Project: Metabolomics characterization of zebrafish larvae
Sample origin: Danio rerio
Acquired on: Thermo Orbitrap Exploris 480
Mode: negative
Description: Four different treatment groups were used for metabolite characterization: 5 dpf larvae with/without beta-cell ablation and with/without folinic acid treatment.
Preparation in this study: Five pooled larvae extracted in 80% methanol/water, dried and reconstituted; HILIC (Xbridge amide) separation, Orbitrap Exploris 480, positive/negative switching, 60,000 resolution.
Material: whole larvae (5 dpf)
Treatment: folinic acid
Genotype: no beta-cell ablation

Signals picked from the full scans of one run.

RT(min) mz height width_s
4.58 80.965 5.6e5 4
4.58 206.068 6.4e4 20
4.59 895.558 6.7e4 48
4.60 300.040 5.4e4 7
4.63 406.067 5.6e5 9
4.63 79.030 4.5e5 22
4.63 254.015 3.5e5 39
4.63 95.025 2.5e5 11
4.63 196.045 1.9e5 18
4.63 105.017 1.1e5 14
4.63 204.942 7.6e4 23
4.64 428.049 6.6e4 7
4.66 88.004 4.1e5 12
4.66 315.003 7.9e4 8
4.67 303.003 2.8e5 12
4.67 293.176 2.5e5 20
4.67 189.034 1.9e5 20
4.67 151.040 1.7e5 60
4.67 407.070 8.4e4 6
4.67 294.056 8.3e4 10
4.67 486.111 7.9e4 22
4.67 146.035 5.6e4 9
4.68 210.983 8.1e4 33
4.68 138.988 6.5e4 42
4.72 80.965 4.6e5 6
4.74 194.906 1.2e5 7
4.74 189.004 7.1e4 37
4.75 257.078 5.6e4 14
4.75 227.011 5.4e4 17
4.76 216.015 4.5e5 25
4.76 142.999 3.7e5 31
4.76 172.958 3.7e5 4
4.76 391.033 3.6e5 3
4.76 85.030 3.4e5 46
4.76 229.997 1.7e5 38
4.76 377.055 1.7e5 7
4.76 468.101 1.4e5 20
4.76 347.026 1.1e5 19
4.76 232.925 1.1e5 4
4.76 390.037 9.5e4 7
